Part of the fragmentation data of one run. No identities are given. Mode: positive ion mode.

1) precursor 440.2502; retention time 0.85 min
m/z 130.0537 : 7%, 147.0746 : 11%, 169.1317 : 18%, 183.1424 : 8%, 213.1608 : 8%, 219.0735 : 9%, 227.0988 : 24%, 230.1154 : 9%, 244.1305 : 100%, 245.1303 : 15%, 268.8789 : 8%, 279.9654 : 9%, 294.1113 : 7%, 308.1581 : 10%, 316.3578 : 6%, 342.8529 : 7%, 345.3596 : 10%, 366.9986 : 7%

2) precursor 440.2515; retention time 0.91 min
m/z 70.0666 : 10%, 116.0737 : 7%, 130.0467 : 6%, 147.0733 : 15%, 169.1384 : 35%, 176.9933 : 6%, 191.0766 : 7%, 197.1291 : 11%, 227.0994 : 7%, 230.1095 : 12%, 244.1274 : 100%, 245.1260 : 9%, 275.0393 : 6%, 292.0169 : 7%, 310.0752 : 7%, 326.1953 : 7%, 347.9477 : 6%, 428.1245 : 8%

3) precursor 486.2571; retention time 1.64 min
m/z 86.0950 : 36%, 126.0936 : 10%, 148.0529 : 8%, 155.0993 : 8%, 175.0814 : 10%, 226.1295 : 7%, 229.1532 : 9%, 241.0820 : 7%, 243.0555 : 9%, 245.1159 : 100%, 252.1017 : 8%, 266.3032 : 8%, 271.1305 : 7%, 284.9573 : 7%, 353.1019 : 9%, 408.0533 : 9%, 414.8412 : 7%, 419.1365 : 8%

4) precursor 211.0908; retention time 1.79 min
m/z 81.0736 : 7%, 84.0852 : 6%, 98.0584 : 5%, 107.0541 : 9%, 117.0643 : 6%, 140.0065 : 5%, 160.0924 : 6%, 165.0825 : 8%, 168.0679 : 100%, 169.0758 : 9%, 179.0424 : 6%, 183.0936 : 44%, 184.1012 : 5%, 186.0609 : 7%, 193.0778 : 6%, 196.0632 : 55%, 197.0693 : 10%, 205.0045 : 8%

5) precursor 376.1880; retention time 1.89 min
m/z 70.0673 : 32%, 87.0984 : 10%, 125.0725 : 20%, 132.0752 : 12%, 136.0767 : 100%, 137.0763 : 20%, 153.1001 : 10%, 196.1407 : 12%, 211.0910 : 10%, 220.1507 : 15%, 229.1626 : 32%, 233.1286 : 71%, 245.0976 : 11%, 267.1367 : 13%, 292.1693 : 10%, 294.1762 : 18%, 312.1852 : 28%, 325.1024 : 12%

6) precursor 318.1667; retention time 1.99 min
m/z 71.0623 : 12%, 84.0852 : 26%, 103.0562 : 12%, 120.1323 : 11%, 130.0676 : 17%, 144.0476 : 11%, 151.0854 : 10%, 153.1031 : 18%, 177.1032 : 10%, 181.0962 : 32%, 182.0557 : 12%, 215.1330 : 10%, 226.1488 : 16%, 227.1158 : 40%, 244.1701 : 18%, 255.1128 : 20%, 300.1685 : 100%, 301.1675 : 14%

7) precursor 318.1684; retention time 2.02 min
m/z 70.0669 : 15%, 84.0820 : 7%, 120.0798 : 12%, 125.0704 : 12%, 130.0716 : 6%, 153.1050 : 24%, 173.1268 : 7%, 181.0961 : 22%, 199.1217 : 7%, 217.1324 : 6%, 227.1174 : 58%, 244.1658 : 28%, 246.1238 : 6%, 255.1101 : 17%, 282.1611 : 6%, 300.1703 : 100%, 301.1700 : 29%, 302.1642 : 7%

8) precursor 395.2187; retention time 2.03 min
m/z 70.0668 : 27%, 86.0959 : 10%, 110.0742 : 45%, 155.0918 : 59%, 181.0966 : 10%, 199.1035 : 10%, 207.1139 : 10%, 217.1202 : 32%, 235.1203 : 18%, 245.1113 : 11%, 249.0983 : 34%, 250.1019 : 14%, 266.1273 : 100%, 314.1693 : 14%, 328.1360 : 12%, 345.1658 : 16%, 346.1457 : 12%, 363.1805 : 14%

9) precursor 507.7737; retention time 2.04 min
m/z 84.0443 : 13%, 110.0757 : 26%, 155.0916 : 17%, 195.0261 : 13%, 213.1202 : 21%, 215.1422 : 18%, 217.1171 : 100%, 231.0931 : 14%, 249.0951 : 13%, 286.1300 : 14%, 314.1699 : 67%, 328.1786 : 19%, 331.1173 : 14%, 346.1578 : 23%, 347.1389 : 14%, 363.1757 : 40%, 391.7263 : 14%, 474.1999 : 39%

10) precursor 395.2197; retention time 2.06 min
m/z 70.0682 : 13%, 110.0733 : 92%, 155.0936 : 100%, 156.0965 : 9%, 176.0894 : 9%, 181.0932 : 22%, 183.1469 : 17%, 209.1016 : 11%, 217.1178 : 40%, 235.1232 : 12%, 249.0988 : 40%, 266.1248 : 74%, 267.1307 : 14%, 302.1599 : 8%, 314.1755 : 12%, 328.1424 : 12%, 345.1616 : 17%, 363.1749 : 21%

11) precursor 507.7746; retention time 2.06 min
m/z 110.0715 : 14%, 116.0665 : 14%, 191.0854 : 22%, 195.1109 : 19%, 213.1222 : 15%, 217.1176 : 100%, 218.1189 : 16%, 237.1201 : 28%, 249.0974 : 16%, 266.1264 : 42%, 272.1482 : 14%, 300.1375 : 19%, 314.1719 : 70%, 315.1711 : 17%, 345.1673 : 16%, 363.1741 : 33%, 474.2044 : 27%, 491.2350 : 15%

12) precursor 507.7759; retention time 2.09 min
m/z 70.0677 : 15%, 110.0729 : 14%, 155.0956 : 19%, 191.0810 : 14%, 208.1073 : 11%, 217.1186 : 100%, 237.1190 : 12%, 266.1260 : 36%, 300.1422 : 12%, 314.1715 : 54%, 328.1805 : 16%, 345.1675 : 18%, 346.1585 : 25%, 363.1798 : 31%, 473.2201 : 14%, 474.2108 : 28%, 476.2642 : 16%, 491.2346 : 15%

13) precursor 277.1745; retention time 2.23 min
m/z 70.0664 : 27%, 84.0445 : 13%, 86.0992 : 29%, 95.0587 : 12%, 115.0883 : 18%, 147.0762 : 18%, 163.0906 : 10%, 167.1531 : 12%, 169.1348 : 62%, 183.1503 : 100%, 184.1537 : 26%, 211.1429 : 39%, 227.1024 : 31%, 234.9494 : 13%, 241.1520 : 11%, 244.1318 : 21%, 245.0777 : 10%, 264.2054 : 23%

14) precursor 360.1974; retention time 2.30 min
m/z 70.0686 : 13%, 86.1004 : 5%, 98.0585 : 4%, 104.0518 : 9%, 153.0999 : 3%, 183.1514 : 6%, 201.1074 : 4%, 217.1367 : 5%, 229.1547 : 100%, 230.1584 : 18%, 231.1639 : 4%, 263.1473 : 6%, 287.1355 : 3%, 342.1809 : 5%

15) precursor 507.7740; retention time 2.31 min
m/z 153.1057 : 17%, 180.1103 : 14%, 191.0849 : 27%, 199.1023 : 23%, 211.1463 : 17%, 213.1216 : 23%, 217.1154 : 100%, 237.1184 : 38%, 266.1277 : 17%, 272.1395 : 18%, 279.1238 : 20%, 314.1708 : 43%, 327.1663 : 19%, 345.1646 : 26%, 346.1626 : 41%, 363.1810 : 24%, 473.2309 : 22%, 474.2116 : 26%

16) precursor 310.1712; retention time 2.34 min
m/z 70.0701 : 21%, 84.0826 : 21%, 103.0586 : 12%, 104.0539 : 16%, 120.0821 : 44%, 130.0897 : 14%, 144.0971 : 9%, 147.1134 : 23%, 166.0749 : 15%, 209.1319 : 9%, 211.0679 : 10%, 217.1310 : 48%, 218.1377 : 17%, 226.1603 : 45%, 244.1664 : 100%, 245.1580 : 11%, 246.1696 : 14%, 300.1735 : 17%

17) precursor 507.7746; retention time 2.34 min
m/z 110.0725 : 18%, 120.0764 : 17%, 183.1487 : 19%, 191.0850 : 22%, 209.0950 : 21%, 213.1271 : 26%, 217.1185 : 100%, 220.1072 : 16%, 235.1207 : 22%, 238.1223 : 16%, 249.0983 : 26%, 255.1065 : 18%, 266.1243 : 52%, 314.1722 : 53%, 328.1845 : 42%, 346.1520 : 27%, 363.1766 : 27%, 474.2144 : 34%

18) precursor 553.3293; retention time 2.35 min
m/z 86.0952 : 8%, 147.0752 : 15%, 169.1311 : 8%, 183.1532 : 13%, 184.1098 : 9%, 195.0726 : 9%, 197.1229 : 9%, 199.1782 : 7%, 211.1460 : 17%, 212.1074 : 19%, 229.1576 : 37%, 230.1141 : 100%, 244.1328 : 33%, 245.1142 : 20%, 309.1395 : 7%, 325.1938 : 8%, 343.2024 : 8%, 441.2666 : 7%

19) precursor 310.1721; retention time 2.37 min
m/z 70.0677 : 40%, 84.0829 : 20%, 104.0548 : 17%, 120.0828 : 36%, 121.0843 : 5%, 129.1041 : 12%, 130.0867 : 9%, 147.1143 : 28%, 209.1292 : 5%, 217.1349 : 50%, 218.1327 : 5%, 226.1546 : 20%, 227.1249 : 5%, 244.1660 : 100%, 245.1498 : 5%, 255.1048 : 4%, 263.1400 : 6%, 300.1656 : 20%

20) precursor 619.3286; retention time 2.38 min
m/z 104.0550 : 9%, 129.1033 : 9%, 130.0526 : 13%, 147.1118 : 14%, 211.1463 : 12%, 213.1237 : 18%, 217.1299 : 11%, 229.1026 : 20%, 244.1648 : 100%, 245.1605 : 11%, 264.1340 : 10%, 336.1236 : 9%, 358.1541 : 11%, 359.1528 : 10%, 376.1681 : 43%, 391.2291 : 12%, 488.2904 : 15%, 619.3258 : 34%

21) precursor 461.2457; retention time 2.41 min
m/z 70.0675 : 10%, 86.0959 : 5%, 101.0744 : 10%, 143.0929 : 4%, 157.0977 : 37%, 167.0786 : 4%, 169.1342 : 6%, 205.1011 : 27%, 206.1011 : 8%, 229.1544 : 100%, 230.1607 : 11%, 233.1058 : 6%, 259.1382 : 4%, 263.1371 : 16%, 264.1443 : 8%, 277.0403 : 4%, 360.1922 : 17%, 361.1906 : 6%

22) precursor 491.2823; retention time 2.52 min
m/z 70.0679 : 17%, 120.0814 : 14%, 121.0843 : 6%, 136.0746 : 12%, 154.0724 : 11%, 172.1150 : 9%, 211.1419 : 11%, 217.1342 : 20%, 227.1057 : 7%, 229.1535 : 100%, 230.1564 : 8%, 235.1388 : 7%, 245.1298 : 100%, 246.1321 : 14%, 263.1375 : 13%, 277.0826 : 8%, 344.1786 : 7%, 376.1769 : 10%

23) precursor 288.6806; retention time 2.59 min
m/z 70.0675 : 17%, 110.0736 : 100%, 116.0730 : 27%, 121.0422 : 7%, 122.0752 : 7%, 134.0749 : 7%, 146.0126 : 6%, 162.0582 : 8%, 173.0549 : 6%, 178.1329 : 55%, 179.1361 : 27%, 181.1295 : 6%, 197.0698 : 6%, 206.1194 : 7%, 211.1462 : 6%, 223.1563 : 37%, 251.1504 : 28%, 273.1015 : 7%

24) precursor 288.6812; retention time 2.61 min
m/z 70.0657 : 27%, 84.0502 : 12%, 86.1018 : 15%, 110.0727 : 92%, 111.0743 : 27%, 116.0700 : 40%, 124.0763 : 11%, 134.9398 : 10%, 164.0767 : 11%, 166.0632 : 15%, 178.1317 : 100%, 179.1363 : 13%, 195.0884 : 10%, 223.1540 : 62%, 224.1642 : 15%, 240.0343 : 11%, 251.1509 : 38%, 252.1627 : 17%

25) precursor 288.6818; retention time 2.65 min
m/z 70.0674 : 19%, 86.0991 : 9%, 93.0435 : 17%, 95.0625 : 11%, 110.0726 : 100%, 111.0783 : 13%, 116.0731 : 41%, 121.0392 : 9%, 132.0457 : 10%, 143.1006 : 8%, 144.0858 : 9%, 153.9823 : 8%, 178.1352 : 67%, 206.1288 : 10%, 223.1575 : 80%, 224.1500 : 14%, 251.1490 : 17%, 252.1505 : 11%

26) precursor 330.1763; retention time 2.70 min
m/z 70.0666 : 20%, 72.0848 : 17%, 120.0810 : 23%, 137.0732 : 11%, 141.1004 : 44%, 142.1034 : 13%, 143.0776 : 16%, 169.0968 : 100%, 177.0268 : 11%, 211.0906 : 12%, 217.1363 : 20%, 218.1405 : 13%, 227.1046 : 15%, 234.1066 : 11%, 245.1305 : 20%, 246.1230 : 12%, 270.1641 : 42%, 298.1611 : 33%

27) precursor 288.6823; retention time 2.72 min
m/z 71.0717 : 3%, 83.0638 : 3%, 86.0961 : 9%, 93.0451 : 3%, 95.0579 : 6%, 110.0737 : 100%, 111.0723 : 6%, 116.0720 : 13%, 155.0947 : 6%, 178.1349 : 72%, 179.1391 : 11%, 188.1184 : 4%, 206.1315 : 4%, 207.1397 : 3%, 223.1558 : 50%, 224.1568 : 9%, 251.1474 : 20%, 252.1473 : 4%

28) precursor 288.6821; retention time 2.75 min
m/z 70.0683 : 16%, 86.0959 : 8%, 93.0449 : 5%, 95.0611 : 12%, 110.0732 : 100%, 111.0723 : 6%, 116.0716 : 24%, 121.0422 : 5%, 138.0697 : 8%, 166.0609 : 4%, 178.1335 : 74%, 179.1353 : 6%, 181.1047 : 4%, 183.1528 : 6%, 206.1255 : 10%, 223.1557 : 67%, 233.1448 : 4%, 251.1475 : 15%

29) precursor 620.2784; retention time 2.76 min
m/z 116.0734 : 14%, 167.0866 : 11%, 181.0695 : 10%, 211.1462 : 10%, 217.1340 : 100%, 218.1311 : 19%, 229.1565 : 15%, 233.0918 : 37%, 245.1291 : 74%, 261.0961 : 20%, 263.1416 : 14%, 277.1144 : 10%, 326.2077 : 14%, 337.1526 : 13%, 340.1287 : 10%, 360.1880 : 23%, 485.7999 : 10%, 491.2262 : 10%

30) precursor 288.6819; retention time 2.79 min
m/z 70.0669 : 14%, 83.0613 : 10%, 110.0740 : 100%, 111.0810 : 7%, 116.0734 : 17%, 164.0767 : 6%, 166.0570 : 7%, 178.1348 : 63%, 179.1379 : 9%, 183.0734 : 6%, 198.0912 : 9%, 206.1201 : 14%, 208.1744 : 6%, 221.0876 : 7%, 223.1553 : 79%, 251.1484 : 18%, 262.9336 : 6%, 270.1660 : 8%

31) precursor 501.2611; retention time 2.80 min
m/z 136.0750 : 14%, 155.0829 : 61%, 183.1490 : 29%, 203.8562 : 13%, 204.1398 : 23%, 213.0882 : 23%, 229.0954 : 23%, 230.1114 : 100%, 231.1143 : 18%, 233.1306 : 21%, 245.1289 : 25%, 253.1353 : 12%, 257.1239 : 14%, 261.1205 : 23%, 304.1986 : 12%, 337.2259 : 39%, 388.2018 : 16%, 484.2994 : 13%

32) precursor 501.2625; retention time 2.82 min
m/z 70.0658 : 10%, 120.0827 : 11%, 136.0757 : 14%, 155.0818 : 31%, 183.1499 : 17%, 204.1391 : 10%, 213.0883 : 17%, 217.1353 : 18%, 229.1014 : 19%, 230.1144 : 100%, 231.1129 : 10%, 233.1297 : 17%, 240.1703 : 9%, 252.1360 : 11%, 261.1202 : 19%, 337.2270 : 19%, 365.2146 : 11%, 399.2079 : 8%

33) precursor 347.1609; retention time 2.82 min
m/z 70.0665 : 27%, 91.0558 : 62%, 119.0488 : 48%, 136.0764 : 41%, 206.1011 : 22%, 263.1242 : 23%, 271.1279 : 26%, 272.1339 : 44%, 275.1071 : 25%, 276.1259 : 31%, 285.1257 : 27%, 286.1327 : 22%, 301.1461 : 26%, 310.1477 : 100%, 319.1599 : 62%, 324.6565 : 31%, 332.6500 : 26%, 333.1544 : 23%

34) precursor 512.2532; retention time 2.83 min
m/z 70.0654 : 16%, 136.0763 : 100%, 217.1340 : 48%, 218.1436 : 12%, 229.1591 : 14%, 230.1104 : 13%, 233.1331 : 18%, 244.1103 : 10%, 245.1340 : 11%, 252.1004 : 15%, 261.1210 : 13%, 309.1581 : 14%, 359.2047 : 22%, 366.1688 : 12%, 430.2468 : 15%, 441.2282 : 10%, 502.2479 : 21%, 506.2700 : 11%

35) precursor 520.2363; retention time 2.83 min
m/z 136.0766 : 21%, 272.1306 : 16%, 300.1358 : 14%, 310.1509 : 26%, 381.1825 : 15%, 381.6849 : 14%, 391.6840 : 34%, 392.1757 : 19%, 394.1931 : 30%, 394.6923 : 26%, 422.2025 : 15%, 422.7030 : 14%, 430.1874 : 17%, 475.7271 : 100%, 476.2342 : 45%, 476.7292 : 17%, 511.7244 : 20%, 512.2171 : 16%

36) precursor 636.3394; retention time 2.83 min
m/z 120.0855 : 22%, 147.0388 : 20%, 157.0903 : 13%, 178.0885 : 13%, 213.1237 : 13%, 215.1197 : 13%, 229.1472 : 20%, 233.1299 : 88%, 261.1268 : 100%, 299.1435 : 16%, 330.1668 : 16%, 364.1757 : 13%, 376.1834 : 14%, 399.1979 : 17%, 400.1733 : 13%, 408.1824 : 14%, 470.6900 : 13%, 518.2438 : 13%

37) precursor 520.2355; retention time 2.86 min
m/z 119.0521 : 18%, 136.0797 : 32%, 271.1265 : 16%, 272.1326 : 27%, 310.1570 : 25%, 345.6772 : 22%, 381.6896 : 14%, 391.6790 : 51%, 392.1924 : 14%, 393.1810 : 20%, 394.1898 : 25%, 394.7024 : 21%, 422.2065 : 23%, 430.6811 : 15%, 463.7348 : 17%, 475.7274 : 100%, 476.2274 : 41%, 511.7140 : 15%

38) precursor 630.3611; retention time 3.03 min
m/z 116.0747 : 13%, 164.0886 : 8%, 183.1533 : 20%, 184.1533 : 14%, 192.0800 : 48%, 204.1095 : 8%, 211.1423 : 36%, 212.1480 : 7%, 215.1386 : 6%, 229.1568 : 12%, 259.1478 : 8%, 260.1404 : 7%, 277.1662 : 100%, 278.1736 : 10%, 305.1641 : 39%, 306.1633 : 12%, 326.2112 : 15%, 353.2225 : 8%

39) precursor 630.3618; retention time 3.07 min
m/z 164.0807 : 37%, 183.1500 : 28%, 192.0766 : 36%, 204.1085 : 6%, 211.1442 : 45%, 229.1563 : 11%, 259.1513 : 8%, 277.1668 : 100%, 278.1702 : 17%, 287.1539 : 19%, 305.1613 : 66%, 306.1632 : 14%, 326.2016 : 18%, 402.2050 : 7%, 414.6731 : 5%, 416.3232 : 5%, 481.3708 : 5%, 489.0369 : 5%

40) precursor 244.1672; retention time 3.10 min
m/z 130.0173 : 9%, 132.0896 : 9%, 158.0104 : 11%, 159.0679 : 49%, 160.0739 : 14%, 170.0495 : 8%, 172.0730 : 12%, 173.0841 : 9%, 184.0712 : 20%, 186.0870 : 7%, 199.1242 : 7%, 204.0655 : 11%, 228.1279 : 7%, 235.9437 : 6%, 242.1495 : 8%, 244.1671 : 100%

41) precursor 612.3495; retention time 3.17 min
m/z 174.0690 : 53%, 175.0753 : 12%, 203.1014 : 8%, 229.1590 : 10%, 259.1574 : 100%, 260.1630 : 21%, 276.7219 : 8%, 287.1512 : 27%, 288.1513 : 17%, 366.2541 : 8%, 379.9570 : 8%, 396.7124 : 8%, 423.1656 : 9%, 427.8201 : 9%, 431.3210 : 8%, 453.6710 : 9%, 513.4373 : 8%, 517.1849 : 8%

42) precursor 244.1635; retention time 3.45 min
m/z 120.0556 : 5%, 146.0631 : 6%, 153.9271 : 7%, 158.0590 : 16%, 159.0673 : 100%, 160.0750 : 17%, 161.0780 : 5%, 162.0572 : 16%, 172.0738 : 29%, 173.0839 : 13%, 175.0630 : 7%, 184.0735 : 23%, 185.0844 : 5%, 186.0872 : 10%, 197.0808 : 12%, 198.0940 : 6%, 212.1072 : 6%, 242.1621 : 9%

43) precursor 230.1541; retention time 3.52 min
m/z 131.0661 : 11%, 133.9791 : 14%, 146.0627 : 9%, 149.0008 : 14%, 158.0746 : 14%, 159.0678 : 52%, 167.0375 : 11%, 168.0825 : 10%, 172.0800 : 10%, 173.0886 : 9%, 175.0817 : 12%, 176.0699 : 10%, 184.0758 : 84%, 185.0747 : 17%, 186.0922 : 10%, 200.9454 : 12%, 201.9406 : 14%, 230.1567 : 100%

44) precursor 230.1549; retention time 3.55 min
m/z 84.9642 : 4%, 130.0611 : 6%, 144.0706 : 6%, 146.0743 : 6%, 159.0696 : 46%, 160.0670 : 13%, 162.0583 : 4%, 168.0810 : 4%, 172.0741 : 23%, 173.0778 : 5%, 174.0879 : 4%, 175.0632 : 7%, 184.0739 : 16%, 185.0801 : 13%, 192.8160 : 4%, 194.0394 : 5%, 228.1447 : 5%, 230.1536 : 100%

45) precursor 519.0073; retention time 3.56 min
m/z 158.1067 : 5%, 159.0699 : 5%, 175.1155 : 6%, 215.1385 : 6%, 259.1681 : 7%, 260.1675 : 100%, 261.1740 : 19%, 262.1902 : 6%, 287.9785 : 6%, 292.0056 : 5%, 292.8558 : 8%, 297.0595 : 7%, 316.1314 : 6%, 341.3089 : 6%, 374.9051 : 6%, 420.9138 : 5%, 453.0744 : 6%, 472.0882 : 5%

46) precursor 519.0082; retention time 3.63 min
m/z 153.0975 : 7%, 159.0616 : 7%, 162.0499 : 5%, 226.1104 : 7%, 229.9315 : 7%, 244.1698 : 7%, 258.1573 : 15%, 260.1624 : 100%, 261.1659 : 14%, 274.1934 : 7%, 320.8745 : 5%, 329.0556 : 5%, 338.7929 : 6%, 361.8513 : 9%, 370.8795 : 5%, 373.0924 : 6%, 399.8033 : 11%, 424.3333 : 5%

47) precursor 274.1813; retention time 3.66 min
m/z 107.0870 : 8%, 152.9557 : 7%, 159.0685 : 46%, 160.0740 : 14%, 162.0581 : 11%, 172.0784 : 13%, 175.0633 : 25%, 183.0773 : 8%, 188.0964 : 7%, 202.0853 : 10%, 209.9808 : 7%, 215.1208 : 7%, 224.2454 : 9%, 239.9355 : 9%, 258.1453 : 19%, 261.9113 : 9%, 272.1991 : 69%, 274.1808 : 100%

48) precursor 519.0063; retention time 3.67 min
m/z 159.0674 : 8%, 162.0610 : 13%, 192.0024 : 10%, 223.9019 : 7%, 245.1770 : 7%, 258.1516 : 30%, 259.1566 : 12%, 260.1628 : 100%, 261.1685 : 48%, 274.1742 : 6%, 292.2123 : 7%, 319.2098 : 6%, 324.1371 : 10%, 341.9330 : 8%, 380.8398 : 8%, 424.7932 : 7%, 455.1658 : 7%, 480.3082 : 8%

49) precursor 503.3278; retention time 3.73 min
m/z 136.0750 : 6%, 163.0577 : 6%, 242.1516 : 5%, 244.1695 : 100%, 245.1749 : 17%, 246.1515 : 10%, 257.1671 : 5%, 258.1903 : 5%, 260.1645 : 46%, 261.1696 : 10%, 294.0894 : 4%, 308.2028 : 5%, 338.8870 : 7%, 382.0971 : 6%, 395.4692 : 5%, 399.1283 : 5%, 405.1744 : 6%, 420.1422 : 6%

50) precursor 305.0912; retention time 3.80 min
m/z 130.0682 : 8%, 144.0433 : 10%, 146.0665 : 9%, 159.0683 : 23%, 161.0778 : 9%, 176.0698 : 9%, 177.0692 : 9%, 183.0217 : 10%, 184.0777 : 11%, 199.0913 : 9%, 202.9562 : 11%, 212.1013 : 9%, 233.9311 : 9%, 240.1331 : 9%, 242.9067 : 9%, 248.1603 : 9%, 286.1796 : 100%, 287.1863 : 28%

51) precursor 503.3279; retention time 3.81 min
m/z 159.0657 : 5%, 160.0843 : 5%, 184.0666 : 5%, 189.1427 : 6%, 197.1146 : 6%, 226.0531 : 5%, 238.7424 : 5%, 242.1522 : 13%, 243.1611 : 4%, 244.1696 : 100%, 245.1756 : 17%, 258.1597 : 4%, 260.1638 : 90%, 261.1715 : 6%, 377.3524 : 7%, 380.2057 : 5%, 427.3458 : 5%, 429.8398 : 6%

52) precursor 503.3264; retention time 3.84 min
m/z 86.0603 : 9%, 159.0615 : 6%, 162.0579 : 10%, 232.1694 : 6%, 243.1547 : 8%, 244.1678 : 100%, 245.1718 : 21%, 258.1536 : 10%, 260.1673 : 66%, 261.1625 : 21%, 279.9863 : 8%, 291.1015 : 6%, 315.9606 : 9%, 330.8963 : 7%, 393.1903 : 7%, 439.5269 : 10%, 451.1758 : 10%, 484.8021 : 9%

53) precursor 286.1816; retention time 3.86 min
m/z 120.0414 : 12%, 144.0446 : 11%, 146.0571 : 18%, 159.0707 : 60%, 160.0783 : 18%, 162.0595 : 15%, 172.0803 : 18%, 175.0680 : 17%, 176.0695 : 30%, 183.0712 : 19%, 184.0750 : 35%, 185.0807 : 17%, 186.0603 : 21%, 188.0706 : 13%, 198.0879 : 50%, 199.0940 : 14%, 270.1866 : 30%, 286.1824 : 100%

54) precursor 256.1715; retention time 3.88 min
m/z 130.0630 : 8%, 146.0594 : 13%, 156.0794 : 14%, 158.0607 : 26%, 159.0676 : 45%, 160.0761 : 11%, 162.0546 : 11%, 172.0766 : 20%, 175.0605 : 9%, 183.0689 : 21%, 184.0770 : 41%, 185.0838 : 17%, 186.0563 : 16%, 198.0912 : 100%, 199.1008 : 9%, 212.1067 : 10%, 226.1267 : 8%, 256.1677 : 10%

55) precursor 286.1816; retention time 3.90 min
m/z 158.0602 : 31%, 159.0692 : 99%, 160.0768 : 23%, 162.0560 : 36%, 172.0754 : 47%, 173.0786 : 13%, 175.0621 : 15%, 183.0725 : 30%, 184.0773 : 63%, 185.0808 : 25%, 186.0809 : 14%, 196.0809 : 11%, 198.0935 : 54%, 205.8908 : 13%, 240.1465 : 13%, 253.2369 : 12%, 270.1872 : 26%, 286.1828 : 100%

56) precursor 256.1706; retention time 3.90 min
m/z 119.0520 : 10%, 146.0598 : 9%, 155.0758 : 9%, 158.0637 : 17%, 159.0695 : 84%, 160.0722 : 14%, 162.0560 : 21%, 172.0795 : 16%, 173.0886 : 15%, 175.0599 : 10%, 183.0689 : 29%, 184.0767 : 75%, 185.0799 : 13%, 186.0656 : 15%, 197.0789 : 10%, 198.0896 : 100%, 240.9538 : 10%, 256.1705 : 23%

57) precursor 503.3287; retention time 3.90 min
m/z 162.0558 : 9%, 179.1108 : 6%, 242.1564 : 30%, 243.1596 : 20%, 244.1689 : 100%, 244.2698 : 7%, 245.1732 : 19%, 258.1809 : 16%, 259.1542 : 6%, 260.1665 : 78%, 261.1620 : 21%, 267.1052 : 7%, 283.8828 : 6%, 314.9085 : 7%, 351.3679 : 8%, 381.1512 : 6%, 390.8187 : 9%, 489.5022 : 9%

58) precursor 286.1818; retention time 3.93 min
m/z 156.0854 : 8%, 159.0693 : 57%, 160.0719 : 10%, 172.0759 : 14%, 173.0821 : 8%, 174.0599 : 10%, 175.0631 : 14%, 184.0773 : 27%, 185.0845 : 8%, 186.0898 : 27%, 188.0743 : 9%, 196.0689 : 8%, 198.0903 : 41%, 199.0962 : 16%, 202.0881 : 9%, 212.1108 : 16%, 284.2069 : 8%, 286.1799 : 100%

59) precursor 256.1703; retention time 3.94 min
m/z 144.0865 : 12%, 158.0585 : 12%, 159.0679 : 100%, 172.0744 : 77%, 173.0831 : 20%, 175.0647 : 32%, 176.0698 : 30%, 183.0648 : 25%, 184.0783 : 34%, 185.0866 : 27%, 186.0765 : 15%, 188.0748 : 23%, 198.0847 : 21%, 200.0698 : 20%, 223.9306 : 14%, 230.9283 : 16%, 234.9266 : 13%, 236.9336 : 11%

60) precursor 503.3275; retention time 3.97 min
m/z 159.0678 : 7%, 242.1521 : 4%, 244.1690 : 100%, 245.1726 : 11%, 260.1640 : 58%, 261.1689 : 10%

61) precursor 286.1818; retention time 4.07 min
m/z 158.0614 : 12%, 159.0688 : 76%, 160.0762 : 15%, 162.0544 : 29%, 172.0762 : 25%, 173.0800 : 9%, 175.0651 : 11%, 176.0706 : 11%, 183.0700 : 20%, 184.0765 : 59%, 185.0795 : 21%, 188.0704 : 9%, 198.0897 : 58%, 199.0973 : 21%, 200.0715 : 10%, 212.1058 : 12%, 268.1729 : 9%, 286.1796 : 100%

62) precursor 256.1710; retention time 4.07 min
m/z 145.0525 : 8%, 158.0504 : 10%, 159.0676 : 100%, 160.0731 : 12%, 162.0568 : 13%, 172.0765 : 91%, 173.0860 : 10%, 175.0598 : 21%, 175.9767 : 10%, 176.0697 : 12%, 184.0770 : 72%, 185.0874 : 23%, 186.0628 : 12%, 187.0534 : 12%, 234.9417 : 13%, 235.9436 : 8%, 252.9426 : 10%, 256.1705 : 59%

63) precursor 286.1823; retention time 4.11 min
m/z 130.0636 : 7%, 146.0567 : 6%, 158.0591 : 13%, 159.0683 : 41%, 160.0701 : 10%, 162.0573 : 12%, 172.0754 : 34%, 175.0633 : 17%, 183.0689 : 22%, 184.0753 : 40%, 185.0813 : 8%, 188.0722 : 5%, 198.0920 : 49%, 199.0989 : 8%, 212.1077 : 8%, 226.1234 : 6%, 240.1411 : 6%, 286.1810 : 100%

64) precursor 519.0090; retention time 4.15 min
m/z 86.0959 : 10%, 109.1015 : 8%, 159.0617 : 7%, 162.0500 : 7%, 248.9340 : 8%, 257.1665 : 8%, 258.1739 : 22%, 260.1660 : 100%, 261.1663 : 31%, 316.3578 : 11%, 369.3714 : 11%, 369.9352 : 7%, 385.7441 : 7%, 391.9280 : 7%, 412.1067 : 9%, 439.8083 : 8%, 449.4856 : 9%, 450.9734 : 9%

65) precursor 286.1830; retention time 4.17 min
m/z 158.0606 : 18%, 159.0680 : 34%, 160.0736 : 10%, 162.0557 : 12%, 172.0759 : 20%, 174.0573 : 10%, 175.0620 : 12%, 176.0701 : 11%, 183.0686 : 11%, 184.0768 : 44%, 185.0815 : 16%, 186.0664 : 9%, 198.0923 : 47%, 199.0941 : 10%, 212.1070 : 10%, 226.1242 : 8%, 240.1404 : 8%, 286.1809 : 100%

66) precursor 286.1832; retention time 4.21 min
m/z 146.0629 : 7%, 158.0603 : 22%, 159.0676 : 44%, 160.0757 : 14%, 162.0548 : 12%, 172.0765 : 21%, 174.0535 : 6%, 175.0616 : 9%, 183.0684 : 18%, 184.0758 : 48%, 185.0830 : 8%, 186.0684 : 7%, 198.0919 : 44%, 199.0961 : 10%, 212.1082 : 8%, 240.1357 : 7%, 268.1682 : 7%, 286.1826 : 100%

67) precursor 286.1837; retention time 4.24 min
m/z 158.0614 : 15%, 159.0684 : 39%, 160.0771 : 8%, 162.0558 : 15%, 172.0768 : 17%, 174.0585 : 5%, 175.0645 : 7%, 176.0698 : 7%, 183.0689 : 13%, 184.0768 : 52%, 185.0822 : 13%, 186.0784 : 6%, 188.0709 : 7%, 198.0923 : 53%, 199.0960 : 10%, 212.1082 : 8%, 240.1391 : 7%, 286.1815 : 100%

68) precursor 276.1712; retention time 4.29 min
m/z 158.0593 : 6%, 159.0683 : 51%, 160.0711 : 10%, 162.0544 : 14%, 172.0762 : 21%, 175.0647 : 10%, 186.0913 : 20%, 273.2087 : 3%, 274.1817 : 100%

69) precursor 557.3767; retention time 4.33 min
m/z 130.0681 : 5%, 159.0696 : 7%, 162.0538 : 6%, 199.0970 : 8%, 270.1850 : 100%, 271.1921 : 27%, 272.2010 : 50%, 273.2122 : 17%, 274.1795 : 10%, 284.1893 : 11%, 285.2106 : 7%, 286.1806 : 100%, 287.1837 : 15%, 288.1967 : 28%, 300.1939 : 10%, 301.2040 : 10%, 331.2097 : 5%, 466.7565 : 6%

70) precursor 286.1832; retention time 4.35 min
m/z 130.0658 : 7%, 158.0609 : 24%, 159.0693 : 100%, 160.0742 : 12%, 162.0554 : 26%, 172.0764 : 44%, 173.0814 : 8%, 175.0631 : 12%, 183.0680 : 22%, 184.0767 : 49%, 185.0822 : 13%, 186.0888 : 18%, 198.0924 : 55%, 199.0958 : 10%, 212.1078 : 10%, 240.1431 : 7%, 284.2017 : 14%, 286.1815 : 94%

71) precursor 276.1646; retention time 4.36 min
m/z 146.0638 : 7%, 147.0674 : 7%, 159.0685 : 25%, 160.0731 : 10%, 161.0765 : 7%, 162.0578 : 5%, 172.0726 : 6%, 173.0793 : 4%, 174.0724 : 4%, 175.0638 : 54%, 176.0640 : 6%, 187.0958 : 4%, 188.0712 : 9%, 189.0782 : 6%, 256.1660 : 4%, 273.2046 : 51%, 274.1859 : 100%, 276.1653 : 8%

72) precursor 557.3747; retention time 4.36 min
m/z 141.1327 : 3%, 159.0620 : 4%, 174.1217 : 3%, 175.0649 : 3%, 185.0887 : 4%, 263.8753 : 3%, 270.1854 : 100%, 271.1924 : 22%, 272.1992 : 50%, 273.2035 : 12%, 284.2042 : 12%, 285.1997 : 5%, 286.1800 : 62%, 287.1854 : 10%, 288.1970 : 29%, 289.2015 : 4%, 296.2033 : 4%, 300.2015 : 6%

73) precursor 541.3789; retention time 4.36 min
m/z 159.0700 : 3%, 270.1848 : 100%, 271.1866 : 22%, 272.2022 : 54%, 273.2033 : 6%, 286.1790 : 5%

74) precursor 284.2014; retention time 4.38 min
m/z 146.0607 : 14%, 158.0607 : 27%, 159.0691 : 87%, 160.0733 : 10%, 162.0558 : 17%, 172.0755 : 45%, 175.0600 : 10%, 183.0678 : 23%, 184.0767 : 93%, 185.0839 : 13%, 186.0644 : 12%, 198.0923 : 100%, 199.0969 : 13%, 212.1062 : 19%, 226.1231 : 13%, 240.1426 : 9%, 268.1715 : 11%, 284.2011 : 31%

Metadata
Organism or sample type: Pseudomonas aeruginosa
Acquired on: microTOF LC
Study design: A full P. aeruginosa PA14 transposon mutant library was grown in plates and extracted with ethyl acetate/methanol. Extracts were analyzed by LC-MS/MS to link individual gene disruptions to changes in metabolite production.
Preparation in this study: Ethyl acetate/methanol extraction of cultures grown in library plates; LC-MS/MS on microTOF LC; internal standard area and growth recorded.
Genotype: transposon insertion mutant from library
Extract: ethyl acetate/methanol
Strain: PA14
Data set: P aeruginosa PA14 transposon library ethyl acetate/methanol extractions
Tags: proteomics
